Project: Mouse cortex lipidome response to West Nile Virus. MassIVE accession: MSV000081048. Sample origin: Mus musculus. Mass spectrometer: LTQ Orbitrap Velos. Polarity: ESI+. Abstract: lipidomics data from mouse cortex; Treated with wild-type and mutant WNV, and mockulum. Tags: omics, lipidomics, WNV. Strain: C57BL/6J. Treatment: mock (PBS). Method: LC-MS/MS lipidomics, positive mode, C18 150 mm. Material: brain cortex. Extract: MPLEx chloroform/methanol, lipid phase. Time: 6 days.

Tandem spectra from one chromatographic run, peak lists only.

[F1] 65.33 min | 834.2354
149.0445 : 14
167.0545 : 3
184.0729 : 100
221.0835 : 14
222.0844 : 2
223.0802 : 4
225.0422 : 6
239.0945 : 5
281.0504 : 11
282.0529 : 3
283.0474 : 3
285.0083 : 6
286.0095 : 2
299.0611 : 13
300.0624 : 4
301.0583 : 5
341.0162 : 3
343.0178 : 2
355.0692 : 22
356.0692 : 12
357.0671 : 15
359.0289 : 6
360.0281 : 3
361.0280 : 4
400.9825 : 2
415.0340 : 3
417.0334 : 4
747.4871 : 5

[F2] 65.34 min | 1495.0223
575.6292 : 16
597.6335 : 20
623.6450 : 15
624.5222 : 12
851.5721 : 13
853.5656 : 35
854.6515 : 13
869.5110 : 21
870.3936 : 15
871.5493 : 100
872.5822 : 43
875.6007 : 33
876.4849 : 17
879.6643 : 19
893.4244 : 51
894.7063 : 33
896.7008 : 14
897.6547 : 73
898.5234 : 44
899.5876 : 26
901.5654 : 51
902.4320 : 16
903.5834 : 19
904.5529 : 11
919.5334 : 75
920.5594 : 47
921.6115 : 23
922.6555 : 14

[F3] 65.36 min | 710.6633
227.1863 : 24
255.2403 : 14
283.2268 : 25
311.2812 : 31
339.2969 : 15
353.3644 : 6
381.3583 : 7
409.4552 : 24
423.4245 : 10
437.4547 : 41
451.5388 : 28
465.5251 : 50
479.5212 : 18
493.5527 : 34
507.4991 : 14
521.5239 : 74
530.5370 : 41
535.6093 : 6
548.6534 : 8
549.7418 : 15
612.6215 : 12
654.3973 : 8
664.4658 : 11
665.5688 : 83
692.4703 : 55
693.5847 : 100
694.6278 : 8
695.4811 : 6

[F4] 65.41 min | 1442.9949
843.3271 : 16
1150.9452 : 37
1171.2601 : 100
1247.6543 : 55

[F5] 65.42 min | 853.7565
95.0853 : 5
109.9739 : 4
120.9659 : 42
121.1016 : 5
122.1604 : 5
164.0079 : 62
184.0728 : 11
256.9592 : 9
266.2874 : 5
278.2842 : 17
279.2866 : 11
280.2993 : 13
281.3011 : 5
292.2994 : 100
293.3024 : 46
299.1445 : 4
310.3076 : 9
320.3310 : 8
321.3348 : 12
441.2298 : 5
452.5318 : 4
661.6833 : 8
673.6678 : 18
675.6796 : 6
690.6463 : 46
691.6771 : 4
712.6260 : 46
810.6058 : 9

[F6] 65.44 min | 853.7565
271.3127 : 2
292.2497 : 4
323.1018 : 1
441.3138 : 2
541.6339 : 3
570.4573 : 2
571.5072 : 4
579.5768 : 2
597.6604 : 3
601.2654 : 4
645.5043 : 3
646.9978 : 4
661.9833 : 4
672.7510 : 17
673.6932 : 100
675.8311 : 15
690.7887 : 10
691.6935 : 56
712.7178 : 1
725.6267 : 2
743.7964 : 1
753.8802 : 2
755.7681 : 2
810.5790 : 3
823.9995 : 3
825.9359 : 3
835.8269 : 18
836.7943 : 6

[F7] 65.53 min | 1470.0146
113.8851 : 6
134.0304 : 7
137.1140 : 6
256.9577 : 19
274.9686 : 100
278.9377 : 13
284.1880 : 6
311.2601 : 9
338.1514 : 6
473.2173 : 6
535.9552 : 7
536.0021 : 7
565.8413 : 6
599.5080 : 22
673.1308 : 7
713.4318 : 8
771.8524 : 7
792.3909 : 6
841.3602 : 6
958.7998 : 7
986.6813 : 9
1067.8735 : 7
1092.0326 : 8
1184.8113 : 8
1190.9287 : 7
1268.5654 : 14
1297.2262 : 27

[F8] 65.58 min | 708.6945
95.0854 : 2
105.1083 : 1
123.8812 : 1
133.9224 : 1
137.0069 : 1
184.0728 : 2
261.0220 : 1
264.2698 : 2
298.3396 : 1
383.1392 : 2
439.2024 : 21
495.2649 : 100
514.8147 : 1
551.3278 : 35
607.3881 : 6
678.2688 : 1
693.3487 : 10

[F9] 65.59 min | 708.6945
159.0523 : 4
287.1931 : 2
313.3050 : 5
424.3849 : 2
451.5264 : 2
455.3794 : 2
469.3146 : 5
471.3262 : 4
492.2335 : 2
509.5516 : 2
521.6267 : 2
525.5171 : 4
562.4359 : 2
565.6974 : 7
581.4408 : 3
608.5872 : 6
610.4009 : 8
611.6155 : 9
625.5673 : 3
636.6809 : 3
649.4471 : 3
653.7737 : 9
663.8380 : 12
664.5696 : 100
690.6661 : 13
691.6548 : 2
692.5016 : 9
693.4998 : 4

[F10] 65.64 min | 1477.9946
575.7896 : 17
577.6439 : 26
600.5541 : 35
602.7794 : 39
603.6628 : 41
622.6284 : 18
684.6031 : 22
783.7898 : 24
826.4351 : 45
849.8149 : 36
850.5853 : 45
853.4700 : 24
857.5504 : 18
873.6921 : 19
874.4854 : 67
875.6246 : 100
876.5842 : 87
877.5298 : 82
879.8800 : 22
900.4027 : 16
901.5671 : 58
1166.9979 : 22
1236.9109 : 17
1403.5841 : 37
1410.1508 : 29
1435.2528 : 15
1460.0446 : 25
1460.8342 : 17

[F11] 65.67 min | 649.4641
145.0337 : 8
157.0778 : 6
168.9727 : 7
171.1045 : 6
173.0337 : 5
183.0198 : 5
185.1888 : 5
195.0443 : 6
199.1099 : 6
203.1111 : 5
211.1319 : 6
213.1724 : 5
223.0839 : 6
241.1808 : 23
265.1176 : 18
269.1360 : 8
337.2982 : 6
339.2032 : 60
363.2668 : 100
365.3765 : 9
367.2203 : 8
441.3556 : 13
442.2489 : 42
443.2501 : 46
520.5983 : 10
577.5674 : 12
593.3515 : 23
631.6182 : 22

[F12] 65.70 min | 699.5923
167.1665 : 1
181.1964 : 2
251.2885 : 1
339.2976 : 1
357.2681 : 49
375.2421 : 14
385.4250 : 3
392.4676 : 1
429.3022 : 100
431.1387 : 1
434.4917 : 1
447.3464 : 5
680.3934 : 1
681.5449 : 40
682.5294 : 2

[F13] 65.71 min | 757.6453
184.0043 : 31
281.0732 : 27
340.9141 : 7
366.3897 : 7
390.3737 : 10
392.3452 : 5
415.1047 : 5
429.1352 : 23
440.4300 : 7
503.1249 : 23
505.4291 : 5
522.6537 : 7
574.4766 : 16
616.6792 : 9
626.6212 : 6
672.8635 : 8
681.6693 : 5
697.5543 : 34
698.5945 : 59
699.6383 : 100
700.8728 : 5
720.7753 : 8
722.1771 : 6
726.2401 : 5
738.6711 : 28
739.7448 : 100
740.6516 : 90
748.6873 : 7

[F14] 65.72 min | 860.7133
120.9658 : 1
124.9996 : 3
184.0730 : 100
185.0766 : 5
186.0771 : 2
207.9976 : 7
675.5250 : 2
784.3442 : 2

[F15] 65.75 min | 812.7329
95.0853 : 3
101.9669 : 1
109.1007 : 2
110.0207 : 2
120.9659 : 18
123.1151 : 2
124.9996 : 3
184.0730 : 100
184.2234 : 1
185.0769 : 9
186.0765 : 3
207.9976 : 73
220.9268 : 2
250.7898 : 1
264.2674 : 5
265.2712 : 6
401.8529 : 2
418.4568 : 1
423.3830 : 2
507.5797 : 2
512.1951 : 2
548.2989 : 1
605.5486 : 18
616.4526 : 1
627.5309 : 6
702.5399 : 2
714.4713 : 1
785.2452 : 2

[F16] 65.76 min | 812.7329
184.0431 : 22
208.0358 : 35
344.3395 : 7
390.4340 : 16
451.4850 : 10
507.5010 : 43
539.4753 : 7
605.5486 : 18
620.6849 : 18
627.5875 : 62
630.8268 : 12
631.8373 : 42
632.7462 : 100
634.7233 : 22
645.0129 : 8
649.8109 : 12
650.7208 : 55
672.7814 : 10
714.6061 : 21
715.5359 : 8
725.6776 : 35
749.7272 : 31
753.4731 : 22
754.5059 : 24
755.4945 : 21
785.9064 : 8
794.8812 : 33
795.8361 : 23

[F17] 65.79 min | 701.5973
97.1011 : 7
98.1047 : 1
105.0004 : 100
106.0039 : 13
106.9961 : 47
111.1167 : 3
112.1201 : 1
123.0107 : 1
159.0106 : 1
177.0213 : 2
701.6071 : 4

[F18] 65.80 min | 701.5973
167.1294 : 2
181.0809 : 1
251.2607 : 2
253.3184 : 2
269.3189 : 4
270.2834 : 6
271.1877 : 2
325.1025 : 1
357.3560 : 19
358.2522 : 31
359.2350 : 39
375.3777 : 4
376.2872 : 10
377.2547 : 16
387.2773 : 3
413.3310 : 2
429.2719 : 23
430.3011 : 67
431.2747 : 100
437.5358 : 3
448.5414 : 1
449.3401 : 2
507.5375 : 7
681.6384 : 2
682.7485 : 8
683.5891 : 79
684.6743 : 1
685.6543 : 2

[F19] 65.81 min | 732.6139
184.0925 : 54
185.1271 : 19
347.1238 : 14
367.1143 : 10
394.1557 : 9
435.4020 : 12
467.3936 : 9
495.6591 : 13
523.5783 : 8
533.5428 : 10
538.5991 : 9
551.8429 : 11
561.4856 : 18
593.4919 : 35
602.5077 : 11
604.7036 : 12
607.3502 : 34
616.7240 : 19
635.4972 : 14
661.5530 : 14
676.6061 : 11
677.8446 : 11
690.9642 : 19
712.3737 : 10
713.7795 : 9
714.9773 : 25
715.7864 : 100
716.5464 : 15

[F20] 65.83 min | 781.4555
179.1586 : 1
195.1491 : 1
207.0826 : 1
237.0552 : 1
263.3021 : 2
307.3342 : 1
340.0735 : 24
389.4006 : 41
390.1370 : 1
392.3098 : 4
407.4039 : 100
408.4162 : 2
424.4372 : 1
483.4218 : 2
601.8904 : 3
663.5117 : 2
683.7235 : 4
721.5825 : 1
722.5981 : 2
735.8990 : 1
738.6161 : 1
753.6160 : 2
763.3694 : 6
764.4561 : 34

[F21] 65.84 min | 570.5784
183.1490 : 13
207.2004 : 18
237.1230 : 10
241.1504 : 11
269.3353 : 12
285.2238 : 29
297.2660 : 12
349.3376 : 13
363.3403 : 14
364.4355 : 8
395.4296 : 8
443.1672 : 19
443.7924 : 11
445.5214 : 20
461.5177 : 47
462.6656 : 13
463.5490 : 24
483.5146 : 12
484.5549 : 9
495.8605 : 15
511.5290 : 8
515.4496 : 11
533.6473 : 68
537.6070 : 9
553.5400 : 33
554.4713 : 19
555.7496 : 8
570.5797 : 100

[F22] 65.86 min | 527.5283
282.1988 : 2
341.9499 : 7
410.3412 : 3
419.6795 : 8
452.5543 : 2
455.6592 : 32
473.6582 : 3
482.2057 : 8
485.2218 : 3
500.4704 : 14
509.4583 : 100
523.4931 : 1

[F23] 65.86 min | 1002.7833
313.2233 : 16
352.1893 : 19
424.4976 : 19
493.5184 : 34
607.4337 : 32
690.6118 : 58
764.5630 : 21
874.9865 : 63
944.7992 : 41
945.5789 : 86
954.7847 : 17
967.0845 : 53
983.9347 : 100
985.0732 : 57

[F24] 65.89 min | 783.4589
184.0266 : 5
219.0018 : 1
230.1022 : 1
278.2839 : 1
279.0747 : 2
293.3000 : 4
308.2974 : 1
333.2515 : 1
340.0378 : 20
340.9941 : 14
342.0272 : 14
389.4543 : 46
391.4340 : 33
407.4328 : 88
408.4942 : 57
409.4263 : 100
454.5175 : 1
510.4536 : 2
596.3959 : 1
621.6523 : 1
622.5519 : 2
642.7650 : 1
685.6672 : 3
724.4458 : 12
725.1246 : 2
763.8307 : 2
765.4502 : 18
766.3958 : 97

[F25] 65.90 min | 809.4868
263.3100 : 8
333.1052 : 43
344.4217 : 6
383.6908 : 28
400.3592 : 51
409.4422 : 21
479.6521 : 10
497.3551 : 26
603.4569 : 47
616.8044 : 21
629.9324 : 100
631.5502 : 16
647.7878 : 32
689.7850 : 37
739.8070 : 29
747.6565 : 39
749.4897 : 29
754.4722 : 34
766.6592 : 42
791.5599 : 31

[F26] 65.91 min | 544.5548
125.0648 : 17
527.8306 : 100

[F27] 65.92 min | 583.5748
230.0807 : 8
366.1516 : 20
485.4979 : 31
486.2102 : 56
527.4421 : 11
565.4126 : 100
566.5932 : 29

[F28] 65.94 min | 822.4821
264.1765 : 53
548.4709 : 31
630.7006 : 52
657.5170 : 17
661.0769 : 85
677.6140 : 32
723.6957 : 35
805.0244 : 20
806.8223 : 100
808.6976 : 25

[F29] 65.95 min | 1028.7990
403.8857 : 47
425.3239 : 13
543.3721 : 39
671.8002 : 23
723.6410 : 29
727.5148 : 14
731.8876 : 12
764.4681 : 7
777.4956 : 17
889.9897 : 28
915.8142 : 39
916.4657 : 29
931.4165 : 17
968.8235 : 9
970.2271 : 26
972.6089 : 80
973.7329 : 44
978.1615 : 43
993.2166 : 49
998.4060 : 100
999.1544 : 51
1010.0055 : 28
1010.7721 : 13
1012.7368 : 15

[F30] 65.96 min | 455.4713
108.1122 : 16
151.0268 : 15
157.1311 : 16
164.1161 : 29
210.2619 : 18
213.9972 : 21
216.2413 : 27
217.1995 : 26
242.2570 : 15
245.2575 : 42
255.1970 : 21
258.2606 : 39
259.2563 : 17
262.2972 : 16
272.3379 : 31
279.2158 : 17
280.3054 : 20
281.2269 : 19
285.2566 : 17
300.3357 : 26
329.3512 : 27
343.4162 : 42
365.3605 : 25
371.4048 : 55
383.3863 : 81
384.4011 : 35
407.6510 : 17
437.3643 : 100

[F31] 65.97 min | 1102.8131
468.2541 : 14
470.4256 : 7
491.3452 : 10
493.4990 : 6
494.3116 : 11
496.3726 : 5
498.1839 : 9
509.8466 : 10
550.3756 : 32
568.1641 : 6
653.4462 : 6
684.7853 : 7
774.7045 : 43
776.5475 : 7
792.7672 : 100
821.4014 : 14
919.9341 : 47
935.8999 : 9
938.0945 : 9
973.7072 : 5
1043.7729 : 30
1044.8976 : 7
1046.6666 : 69
1047.3679 : 12
1054.8809 : 6
1063.4769 : 7
1066.8279 : 7
1084.8666 : 41

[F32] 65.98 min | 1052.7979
329.2657 : 2
544.3311 : 11
655.6224 : 3
743.7115 : 8
766.7256 : 7
869.7548 : 15
870.5964 : 3
914.5834 : 4
932.6940 : 3
954.9478 : 4
964.9274 : 10
991.0120 : 6
993.7919 : 100
1000.1892 : 9
1009.2794 : 4
1025.6464 : 4
1034.1001 : 9
1034.9955 : 25
1041.1543 : 4

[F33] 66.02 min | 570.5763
101.0664 : 7
131.1060 : 14
171.1374 : 40
172.8229 : 6
185.1532 : 100
257.2753 : 6
270.0620 : 6
299.1181 : 7
342.0081 : 5
365.0142 : 7
423.4190 : 45
437.4348 : 10

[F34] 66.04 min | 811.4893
265.3028 : 1
387.4369 : 1
505.4586 : 3
517.9211 : 1
527.6104 : 2
603.7032 : 2
619.6484 : 4
630.8401 : 19
631.6848 : 100
633.6122 : 17
648.7498 : 11
649.7764 : 64
650.5114 : 3
668.7559 : 3
671.9712 : 1
713.6176 : 1
721.8319 : 3
751.8573 : 4
753.3882 : 1
768.6039 : 3
769.6777 : 4
782.3945 : 3
793.8734 : 7

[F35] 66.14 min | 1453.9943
575.5686 : 44
576.5407 : 48
577.6478 : 23
579.8264 : 13
602.5322 : 40
604.5312 : 18
696.4161 : 16
808.6364 : 13
824.8885 : 29
849.6394 : 20
850.7726 : 78
851.6572 : 67
852.5190 : 41
853.6305 : 23
875.4277 : 50
876.6628 : 65
877.5573 : 42
878.6505 : 55
879.6986 : 100
889.8811 : 21
902.7391 : 27
1022.8130 : 12
1173.5660 : 18
1409.1770 : 26
1417.2500 : 15
1435.2218 : 46
1436.2528 : 29
1453.9991 : 89

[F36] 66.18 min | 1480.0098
601.6949 : 33
602.7052 : 52
603.6196 : 31
604.7651 : 27
605.7667 : 30
608.5889 : 7
828.7063 : 10
850.4921 : 12
852.6776 : 12
858.4796 : 7
874.6796 : 15
875.8290 : 62
876.6117 : 54
877.7712 : 100
878.6198 : 93
879.5543 : 30
880.7667 : 12
903.5038 : 33
1025.6649 : 7
1043.9375 : 12
1070.3899 : 7
1220.2563 : 9
1391.4193 : 11
1407.2645 : 7
1419.2021 : 10
1444.0214 : 10
1461.2678 : 16
1462.2390 : 23

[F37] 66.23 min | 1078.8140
310.2601 : 17
968.7454 : 67
1037.2537 : 100

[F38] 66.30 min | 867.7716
320.3096 : 4
412.3811 : 4
493.5718 : 8
586.3392 : 6
660.6035 : 5
661.5824 : 4
669.7998 : 4
675.6586 : 11
683.4948 : 4
685.3326 : 12
686.8328 : 17
687.7362 : 100
688.6370 : 9
689.7109 : 11
705.5670 : 52
726.5319 : 5
735.4065 : 4
752.6924 : 4
770.2787 : 8
781.4717 : 6
804.8771 : 11
808.7145 : 5
809.8296 : 12
825.7378 : 5
848.7544 : 8
849.9835 : 29
850.9277 : 7
867.7666 : 79

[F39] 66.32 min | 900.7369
184.0242 : 31
271.1759 : 2
274.8739 : 11
306.0398 : 3
340.2231 : 5
420.4002 : 2
493.3502 : 4
529.3235 : 2
532.4437 : 2
617.1222 : 2
625.4992 : 5
626.6616 : 100
627.5270 : 38
636.5842 : 4
693.7306 : 2
712.6862 : 2
717.7677 : 3
744.6289 : 2
781.8018 : 2
813.0558 : 5
823.7981 : 2
827.8564 : 4
837.6660 : 4
840.8981 : 3
842.2520 : 2
869.6447 : 10
882.6188 : 5
883.8627 : 5

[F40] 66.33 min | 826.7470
182.0604 : 5
191.0677 : 12
252.9498 : 20
276.2676 : 23
352.3549 : 10
376.4163 : 17
432.4639 : 7
442.4353 : 31
451.3556 : 18
471.3459 : 21
522.3451 : 8
538.8013 : 17
561.2349 : 15
575.3013 : 44
588.9429 : 9
628.8491 : 17
630.8597 : 16
657.6758 : 17
717.0048 : 20
718.4404 : 6
754.7719 : 52
765.7916 : 22
767.6821 : 16
785.0391 : 16
790.7264 : 9
799.5690 : 14
808.8804 : 100
809.7478 : 91

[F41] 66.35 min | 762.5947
183.9550 : 100
185.0491 : 10
186.1725 : 4
282.0572 : 3
354.0805 : 3
367.1832 : 3
378.7516 : 4
431.3118 : 3
478.2754 : 2
493.1338 : 3
495.5766 : 2
496.7135 : 3
509.9469 : 2
517.1413 : 2
525.3820 : 2
577.5343 : 4
609.3066 : 2
638.7936 : 2
687.8450 : 2
700.9569 : 3
706.6755 : 2
718.1407 : 3
719.3906 : 6
720.5391 : 3
724.7173 : 2
744.0009 : 7
744.8164 : 7
745.5635 : 4

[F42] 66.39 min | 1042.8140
91.0541 : 1
93.0698 : 2
95.0855 : 1
105.0696 : 1
107.0854 : 1
119.0853 : 1
121.1006 : 1
131.0852 : 2
133.1011 : 1
145.1011 : 1
307.2998 : 2
310.3100 : 17
385.2731 : 14
392.2926 : 2
542.5646 : 3
560.5761 : 76
578.5861 : 5
640.5415 : 5
658.5523 : 100

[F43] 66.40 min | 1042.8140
395.1430 : 2
402.4545 : 5
488.5826 : 2
530.6863 : 3
560.6959 : 5
578.7207 : 18
602.7591 : 2
635.6935 : 5
658.5453 : 100
731.6072 : 5
759.4584 : 6
791.6713 : 6
918.4916 : 11
983.9414 : 2
987.1223 : 2
996.8829 : 8
1000.0566 : 5
1024.8962 : 47
1026.8036 : 4

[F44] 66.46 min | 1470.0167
106.8561 : 8
116.9125 : 7
168.7919 : 5
256.7741 : 6
256.9584 : 10
274.9688 : 100
280.0358 : 8
325.3594 : 6
575.5001 : 11
597.5165 : 7
601.5273 : 8
624.5991 : 6
725.5326 : 6
1158.6941 : 10
1298.4254 : 18
1375.8936 : 7
1459.0748 : 7
1459.3137 : 6

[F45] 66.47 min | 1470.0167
575.5934 : 13
597.5856 : 11
599.5931 : 30
601.5858 : 10
623.5059 : 25
649.6876 : 6
741.6683 : 8
823.4808 : 17
845.4528 : 11
847.4799 : 31
849.4742 : 67
851.4938 : 13
853.5417 : 18
855.4382 : 8
871.5128 : 44
873.4052 : 100
874.6018 : 6
875.4576 : 43
876.5331 : 7
877.5590 : 20
879.6095 : 23
895.3527 : 28
897.4421 : 88
898.1338 : 9
899.4668 : 16
921.5825 : 9
923.5542 : 23
1454.1339 : 9

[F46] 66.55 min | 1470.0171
571.8506 : 35
573.4590 : 24
621.5199 : 36
789.0439 : 42
822.7109 : 37
827.7151 : 27
845.3424 : 66
855.4647 : 44
856.7114 : 46
871.6786 : 27
872.4117 : 45
873.4633 : 84
874.5486 : 100
875.5594 : 33
893.5056 : 37
894.6105 : 38
895.6190 : 97
896.6681 : 35
897.5911 : 39
900.6464 : 32
920.6125 : 74
922.7898 : 20
936.6422 : 40
948.0088 : 17
1172.7905 : 56
1208.1398 : 23
1414.8638 : 26
1454.1053 : 27

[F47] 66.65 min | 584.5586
187.1104 : 1
202.9691 : 2
254.3191 : 2
263.2062 : 2
299.2893 : 2
315.0673 : 2
375.0671 : 2
380.4617 : 3
393.3257 : 2
446.4677 : 2
456.7861 : 1
457.5414 : 2
487.3989 : 4
502.4335 : 17
505.2188 : 1
511.8222 : 2
515.6206 : 2
525.4132 : 2
532.5414 : 3
535.4478 : 1
539.4730 : 2
549.8351 : 2
550.9639 : 6
566.2799 : 1
567.5644 : 8
568.5406 : 17
569.8098 : 5
584.5505 : 100

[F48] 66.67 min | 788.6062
183.9507 : 100
184.9800 : 4
291.1945 : 3
311.3041 : 6
322.3466 : 5
385.1792 : 3
392.3932 : 10
405.4058 : 8
475.3142 : 6
476.3700 : 3
506.2433 : 4
522.4315 : 6
524.3468 : 7
603.8546 : 4
604.6510 : 3
617.4857 : 10
660.6505 : 9
681.5452 : 3
716.7987 : 12
730.8325 : 7
754.9335 : 4
756.9174 : 4
758.5006 : 3
761.5470 : 4
765.4225 : 5
770.7498 : 32
771.6963 : 6
773.8358 : 4

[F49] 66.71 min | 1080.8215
378.3265 : 48
635.2743 : 41
636.5358 : 100
996.8489 : 29
1024.5745 : 41
1034.2174 : 96
1057.3350 : 58

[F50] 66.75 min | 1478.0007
577.5811 : 14
578.6616 : 11
599.5272 : 6
600.5822 : 7
601.6008 : 31
602.5438 : 19
603.5613 : 31
604.5663 : 10
625.5311 : 6
626.6404 : 8
627.5745 : 6
849.4939 : 8
850.5074 : 9
851.4781 : 29
852.4409 : 33
853.6113 : 13
859.6069 : 6
873.4796 : 16
874.5066 : 24
875.5101 : 100
876.5200 : 62
877.5161 : 87
878.5638 : 25
879.5376 : 12
899.5001 : 26
900.5098 : 49
901.5757 : 28
902.5840 : 12

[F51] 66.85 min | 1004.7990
378.4299 : 52
435.4801 : 49
537.4189 : 43
588.7159 : 32
721.3105 : 34
768.7939 : 60
777.3451 : 16
781.3276 : 52
825.6692 : 38
833.7822 : 53
865.7959 : 39
881.0549 : 25
892.0828 : 24
896.5435 : 52
926.1403 : 79
944.8925 : 50
947.0826 : 29
960.7367 : 12
968.0691 : 62
969.1318 : 66
986.0645 : 100
987.1793 : 67
